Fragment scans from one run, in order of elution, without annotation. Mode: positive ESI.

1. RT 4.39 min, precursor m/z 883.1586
- 153.015 ... 100
- 271.056 ... 78
- 247.055 ... 27
- 409.087 ... 18
- 283.059 ... 18
- 272.064 ... 16
- 123.042 ... 16
- 331.041 ... 16
- 393.088 ... 16
- 421.081 ... 15
- 295.055 ... 13
- 287.049 ... 13
- 299.049 ... 10
- 139.036 ... 9
- 441.074 ... 8
- 417.085 ... 7
- 543.111 ... 7
- 289.062 ... 6
- 411.106 ... 6
- 255.059 ... 6
- 154.023 ... 6
- 296.055 ... 6
- 425.085 ... 6
- 273.073 ... 6
- 151.036 ... 5
- 297.076 ... 5
- 248.062 ... 5
- 179.028 ... 5
- 232.064 ... 5
- 127.036 ... 5
- 422.092 ... 5
- 259.051 ... 5
- 315.041 ... 5
- 333.056 ... 4
- 410.080 ... 4
- 311.058 ... 4

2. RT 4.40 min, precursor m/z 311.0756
- 156.074 ... 100
- 108.043 ... 44
- 156.008 ... 34
- 311.076 ... 18
- 92.049 ... 16
- 245.099 ... 12
- 154.058 ... 11
- 218.020 ... 10
- 173.055 ... 8
- 157.078 ... 7
- 155.066 ... 7
- 127.049 ... 6
- 110.058 ... 5
- 230.076 ... 5
- 141.050 ... 4
- 120.052 ... 3
- 125.055 ... 3
- 126.063 ... 2
- 109.047 ... 2
- 236.028 ... 2
- 157.010 ... 2
- 93.054 ... 2

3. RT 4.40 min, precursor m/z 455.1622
- 139.037 ... 100
- 289.065 ... 34
- 163.036 ... 16
- 151.036 ... 9
- 140.039 ... 8
- 290.069 ... 6
- 205.045 ... 4
- 111.007 ... 4
- 121.098 ... 3
- 179.065 ... 3
- 287.048 ... 3
- 231.097 ... 2

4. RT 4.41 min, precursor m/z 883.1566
- 153.016 ... 100
- 271.055 ... 69
- 247.054 ... 26
- 409.082 ... 22
- 331.035 ... 21
- 283.053 ... 17
- 123.043 ... 15
- 272.056 ... 11
- 179.034 ... 10
- 287.046 ... 10
- 299.050 ... 10
- 289.066 ... 10
- 421.077 ... 10
- 295.057 ... 9
- 394.096 ... 7
- 543.116 ... 7
- 231.058 ... 7
- 259.054 ... 7
- 154.022 ... 7
- 441.068 ... 7
- 435.106 ... 7
- 275.051 ... 6
- 296.057 ... 6
- 417.097 ... 6
- 248.059 ... 6
- 273.063 ... 6
- 393.091 ... 6
- 442.075 ... 5
- 139.038 ... 5
- 410.088 ... 5
- 563.110 ... 5
- 151.033 ... 5
- 411.106 ... 4
- 301.068 ... 4
- 559.131 ... 4
- 285.071 ... 4

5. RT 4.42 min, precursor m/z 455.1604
- 139.036 ... 100
- 289.064 ... 26
- 153.018 ... 10
- 205.048 ... 7
- 140.042 ... 7
- 151.038 ... 7
- 163.036 ... 6
- 121.099 ... 5
- 147.040 ... 5
- 290.068 ... 4

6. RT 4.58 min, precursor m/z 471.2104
- 471.213 ... 100
- 335.089 ... 91
- 333.073 ... 90
- 334.074 ... 11
- 336.089 ... 11
- 139.038 ... 5
- 423.073 ... 4
- 317.075 ... 4
- 291.034 ... 3
- 337.092 ... 3

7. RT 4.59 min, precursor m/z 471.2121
- 335.089 ... 100
- 471.211 ... 92
- 333.074 ... 84
- 336.091 ... 13
- 334.075 ... 11
- 249.024 ... 6
- 423.077 ... 5
- 291.033 ... 4
- 81.072 ... 4
- 189.003 ... 4
- 309.046 ... 4
- 231.014 ... 4
- 200.041 ... 3
- 275.067 ... 3
- 170.996 ... 3
- 201.035 ... 3
- 267.036 ... 3
- 373.142 ... 3
- 381.064 ... 3
- 237.024 ... 3
- 363.051 ... 3
- 337.095 ... 2
- 355.132 ... 2

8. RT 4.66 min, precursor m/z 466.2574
- 355.137 ... 100
- 81.070 ... 69
- 137.130 ... 68
- 95.085 ... 42
- 335.089 ... 34
- 291.033 ... 29
- 309.042 ... 28
- 158.995 ... 26
- 356.140 ... 24
- 115.037 ... 19
- 177.005 ... 18
- 219.015 ... 18
- 145.048 ... 18
- 127.037 ... 16
- 249.024 ... 16
- 133.048 ... 15
- 423.073 ... 14
- 333.072 ... 14
- 138.134 ... 13
- 97.026 ... 12
- 231.013 ... 12
- 85.027 ... 11
- 267.033 ... 10
- 237.026 ... 10
- 189.002 ... 9
- 73.030 ... 8
- 373.147 ... 8
- 363.053 ... 7
- 170.991 ... 7
- 381.060 ... 7
- 150.075 ... 7
- 163.056 ... 7
- 109.099 ... 6
- 339.180 ... 6
- 253.108 ... 5
- 367.133 ... 5

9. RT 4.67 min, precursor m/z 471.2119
- 471.211 ... 100
- 335.089 ... 20
- 355.136 ... 9
- 333.074 ... 6
- 158.993 ... 3
- 336.087 ... 3
- 177.005 ... 2
- 81.070 ... 2
- 339.173 ... 2
- 309.044 ... 2
- 291.031 ... 2
- 219.014 ... 2
- 95.084 ... 2
- 317.082 ... 1
- 423.073 ... 1
- 249.024 ... 1
- 356.142 ... 1
- 189.005 ... 1
- 170.991 ... 1
- 275.069 ... 1
- 231.015 ... 1
- 334.080 ... 1
- 237.024 ... 1
- 203.046 ... 1
- 267.037 ... 1
- 195.014 ... 1
- 340.175 ... 1
- 137.131 ... 1
- 253.109 ... 1
- 171.025 ... 1
- 98.975 ... 1
- 363.050 ... 1
- 373.151 ... 1
- 201.010 ... 1
- 337.095 ... 1
- 321.041 ... 1

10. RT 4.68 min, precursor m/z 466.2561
- 355.137 ... 100
- 81.069 ... 94
- 137.130 ... 83
- 335.086 ... 50
- 95.085 ... 42
- 158.995 ... 30
- 177.004 ... 29
- 115.037 ... 26
- 97.028 ... 22
- 356.142 ... 21
- 253.107 ... 20
- 291.032 ... 20
- 127.036 ... 18
- 231.015 ... 18
- 309.047 ... 17
- 145.046 ... 17
- 133.048 ... 15
- 138.132 ... 15
- 249.024 ... 13
- 189.005 ... 12
- 423.067 ... 12
- 85.027 ... 11
- 219.011 ... 10
- 373.144 ... 9
- 267.034 ... 9
- 163.061 ... 9
- 195.012 ... 9
- 333.075 ... 8
- 295.117 ... 7
- 310.048 ... 7
- 82.075 ... 7
- 339.170 ... 7
- 150.069 ... 7
- 237.025 ... 7
- 201.004 ... 6
- 241.071 ... 6

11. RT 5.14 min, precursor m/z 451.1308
- 147.042 ... 100
- 131.047 ... 80
- 303.083 ... 15
- 148.043 ... 13
- 132.050 ... 10
- 103.052 ... 8
- 119.042 ... 6

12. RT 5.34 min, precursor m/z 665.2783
- 622.018 ... 100
- 623.022 ... 17
- 659.128 ... 10
- 147.044 ... 6
- 540.000 ... 5
- 395.038 ... 4

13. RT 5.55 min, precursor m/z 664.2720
- 622.018 ... 100
- 659.116 ... 14
- 623.027 ... 13
- 660.118 ... 5
- 335.023 ... 5

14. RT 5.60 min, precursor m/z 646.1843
- 646.186 ... 100
- 512.133 ... 31
- 643.996 ... 10
- 513.134 ... 9

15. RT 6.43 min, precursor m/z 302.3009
- 302.299 ... 100
- 284.290 ... 14
- 106.086 ... 6
- 70.065 ... 5
- 285.295 ... 4

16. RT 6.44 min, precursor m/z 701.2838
- 699.346 ... 100
- 537.297 ... 11
- 659.122 ... 5
- 131.049 ... 5
- 644.005 ... 5
- 435.317 ... 3
- 334.995 ... 3

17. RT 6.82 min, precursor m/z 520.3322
- 184.071 ... 100
- 104.106 ... 24
- 520.331 ... 22
- 124.999 ... 7
- 185.075 ... 6
- 502.321 ... 5
- 86.096 ... 5
- 337.270 ... 4
- 258.106 ... 2

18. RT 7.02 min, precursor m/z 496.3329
- 184.071 ... 100
- 496.334 ... 22
- 104.106 ... 14
- 124.998 ... 8
- 313.270 ... 7
- 185.075 ... 6
- 478.323 ... 4
- 86.096 ... 3
- 258.104 ... 3
- 479.324 ... 2

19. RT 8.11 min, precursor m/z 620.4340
- 540.000 ... 100
- 558.010 ... 35
- 477.984 ... 32
- 620.434 ... 18
- 475.988 ... 17
- 393.965 ... 17
- 455.982 ... 14
- 415.970 ... 12
- 413.971 ... 11
- 541.003 ... 11
- 351.956 ... 7
- 331.950 ... 7
- 457.978 ... 5
- 289.940 ... 4
- 287.942 ... 4
- 559.009 ... 4
- 269.936 ... 3
- 333.945 ... 3
- 373.962 ... 3
- 395.961 ... 3
- 353.954 ... 3
- 291.932 ... 3
- 309.948 ... 3
- 519.993 ... 3
- 352.941 ... 3
- 478.983 ... 3
- 602.020 ... 3
- 311.949 ... 3
- 391.973 ... 3
- 334.935 ... 2
- 274.928 ... 2
- 290.926 ... 2
- 411.974 ... 2
- 476.991 ... 2
- 354.932 ... 2
- 245.933 ... 2

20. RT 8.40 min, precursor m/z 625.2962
- 622.022 ... 100
- 623.025 ... 25
- 540.000 ... 12
- 477.984 ... 5
- 558.011 ... 5
- 475.989 ... 3
- 625.292 ... 3
- 541.005 ... 3
- 393.966 ... 3
- 455.983 ... 2

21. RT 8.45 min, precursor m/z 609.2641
- 609.261 ... 100
- 592.255 ... 15
- 591.256 ... 13
- 531.234 ... 11
- 550.252 ... 11
- 559.234 ... 10
- 607.256 ... 8
- 515.235 ... 6
- 560.243 ... 5
- 133.083 ... 4

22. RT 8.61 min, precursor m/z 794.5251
- 184.071 ... 100
- 606.551 ... 17
- 776.516 ... 11
- 605.548 ... 10
- 777.521 ... 8
- 185.079 ... 5
- 607.553 ... 4
- 776.435 ... 3
- 124.993 ... 3

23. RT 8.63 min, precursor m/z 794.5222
- 184.071 ... 100
- 606.552 ... 22
- 776.516 ... 11
- 605.539 ... 10
- 185.073 ... 9
- 607.552 ... 7
- 777.522 ... 5
- 778.513 ... 3

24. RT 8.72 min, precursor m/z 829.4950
- 829.497 ... 100
- 184.071 ... 13
- 551.276 ... 7
- 519.299 ... 5

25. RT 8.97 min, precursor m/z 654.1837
- 594.161 ... 100
- 596.161 ... 39
- 595.168 ... 28
- 494.153 ... 14
- 597.164 ... 11
- 522.148 ... 7
- 539.239 ... 6
- 496.153 ... 5
- 495.151 ... 4
- 540.259 ... 4
- 520.124 ... 3

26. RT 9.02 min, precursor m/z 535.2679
- 535.265 ... 100
- 507.270 ... 10
- 506.232 ... 5

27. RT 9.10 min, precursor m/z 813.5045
- 813.506 ... 100
- 184.072 ... 90
- 207.994 ... 10
- 519.292 ... 9
- 185.076 ... 8
- 631.562 ... 7
- 535.290 ... 6
- 520.290 ... 4
- 605.553 ... 4
- 627.517 ... 3
- 628.543 ... 2
- 632.560 ... 2

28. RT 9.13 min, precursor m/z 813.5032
- 184.072 ... 100
- 813.504 ... 51
- 519.289 ... 9
- 185.077 ... 7
- 207.996 ... 7
- 631.558 ... 6
- 605.544 ... 3
- 535.288 ... 3
- 810.593 ... 2
- 627.526 ... 2
- 629.542 ... 2

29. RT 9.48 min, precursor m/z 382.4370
- 382.438 ... 100
- 184.071 ... 20
- 236.231 ... 9
- 237.245 ... 5

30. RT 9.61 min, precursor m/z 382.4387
- 382.439 ... 100
- 184.074 ... 16
- 236.239 ... 11
- 125.003 ... 5

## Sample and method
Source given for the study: food metagenome
MS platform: maXis
Method: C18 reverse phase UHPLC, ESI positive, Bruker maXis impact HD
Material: Tea_leaf_green
Food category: food_source_plant
Setting: solid material, frozen
Extract: ethanol-water (19:1)
Title: GFOP - Food - Beverage - Data set 1
MassIVE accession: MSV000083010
